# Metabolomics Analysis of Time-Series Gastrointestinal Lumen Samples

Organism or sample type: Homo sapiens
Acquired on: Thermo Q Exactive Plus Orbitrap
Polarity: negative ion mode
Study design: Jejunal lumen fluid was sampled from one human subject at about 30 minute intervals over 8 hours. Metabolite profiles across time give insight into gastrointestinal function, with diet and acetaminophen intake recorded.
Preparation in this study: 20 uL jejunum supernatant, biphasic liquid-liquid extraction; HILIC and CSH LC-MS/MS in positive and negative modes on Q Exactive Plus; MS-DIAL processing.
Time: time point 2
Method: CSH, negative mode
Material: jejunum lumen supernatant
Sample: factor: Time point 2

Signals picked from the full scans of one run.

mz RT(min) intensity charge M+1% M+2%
426.9318 6.46 1.1e5 - - -
218.9624 6.46 9.8e4 - - -
336.9631 6.46 6.6e4 - - -
213.0211 6.47 1.7e5 - - -
156.9958 6.47 5.5e4 - - -
291.0430 6.47 5.5e4 - - -
256.2353 6.47 1.6e5 - - -
121.0279 6.48 1.1e5 - - -
300.9112 6.48 1.1e5 - - -
135.0339 6.49 2.4e5 - - -
414.8862 6.49 1.0e5 - - -
215.0810 6.49 1.3e5 - - -
483.3268 6.49 1.2e5 - - -
157.0143 6.49 5.9e4 - - -
137.0258 6.50 6.0e4 - - -
322.8929 6.51 5.8e4 - - -
215.0806 6.51 8.4e4 - - -
119.9454 6.51 6.3e4 - - -
370.8674 6.52 1.2e5 - - -
292.9449 6.52 9.5e4 - - -
226.0535 6.52 6.1e4 - - -
298.1289 6.53 1.3e5 - - -
387.0250 6.53 1.3e5 - - -
142.0395 6.53 5.8e4 - - -
403.3050 6.54 5.8e4 - - -
276.9419 6.55 6.1e4 - - -
508.9348 6.55 5.4e4 - - -
426.9319 6.56 1.3e5 - - -
269.2479 6.56 7.9e4 - - -
382.9140 6.56 1.1e5 - - -
483.3258 6.56 1.0e5 - - -
215.0808 6.56 7.9e4 - - -
135.0341 6.57 2.5e5 - - -
316.9830 6.57 1.0e5 - - -
211.0660 6.57 9.1e4 - - -
140.9850 6.57 7.9e4 - - -
434.3372 6.57 6.3e4 - - -
300.9114 6.58 1.1e5 - - -
242.9844 6.58 6.3e4 - - -
138.0181 6.58 6.0e4 - - -
240.9446 6.59 1.2e5 - - -
126.0908 6.59 6.4e4 - - -
599.5273 6.59 2.5e5 - - -
623.5717 6.59 1.6e5 - - -
135.0342 6.60 2.5e5 - - -
600.5307 6.62 1.0e5 - - -
212.0994 6.62 1.9e5 - - -
215.0811 6.62 1.3e5 - - -
486.8986 6.62 1.0e5 - - -
212.0389 6.62 6.6e4 - - -
201.0242 6.62 5.5e4 - - -
530.4646 6.63 2.3e5 - - -
322.9474 6.63 6.0e4 - - -
172.9527 6.63 5.4e4 - - -
212.0472 6.65 1.7e5 - - -
196.0237 6.65 1.1e5 - - -
334.1057 6.65 9.2e4 - - -
212.1225 6.67 1.5e5 - - -
215.0811 6.67 1.2e5 - - -
264.0155 6.69 9.8e4 - - -
212.0515 6.70 2.4e5 - - -
213.1353 6.70 1.6e5 - - -
472.8829 6.70 1.2e5 - - -
440.9964 6.70 1.0e5 - - -
404.8960 6.71 1.2e5 - - -
137.0258 6.72 1.2e5 - - -
194.9874 6.72 5.6e4 - - -
336.9089 6.72 1.1e5 - - -
418.9116 6.73 1.1e5 - - -
414.8861 6.73 1.0e5 - - -
494.9192 6.73 5.5e4 - - -
291.0427 6.73 5.4e4 - - -
215.0669 6.73 7.4e4 - - -
116.0238 6.75 1.1e5 - - -
486.8985 6.75 9.6e4 - - -
391.2721 6.75 5.7e4 - - -
156.9959 6.75 5.8e4 - - -
135.0342 6.76 2.7e5 - - -
322.9475 6.76 5.9e4 - - -
508.9352 6.76 5.6e4 - - -
142.9957 6.77 5.5e4 - - -
215.0812 6.79 1.5e5 - - -
114.9347 6.79 6.1e4 - - -
137.0259 6.81 1.3e5 - - -
212.9263 6.81 3.0e5 - - -
157.0854 6.81 6.8e4 - - -
211.2267 6.82 2.4e5 - - -
281.2478 6.82 1.6e5 - - -
619.4599 6.82 1.5e5 - - -
334.1056 6.82 1.3e5 - - -
465.3248 6.82 7.2e4 - - -
379.2671 6.82 5.9e4 - - -
126.0909 6.82 5.7e4 - - -
314.9268 6.83 1.8e5 - - -
482.3316 6.83 1.4e5 - - -
226.0897 6.83 1.2e5 - - -
391.2724 6.83 1.0e5 - - -
359.1521 6.83 6.1e4 - - -
135.0344 6.83 2.6e5 - - -
344.1344 6.83 2.1e5 - - -
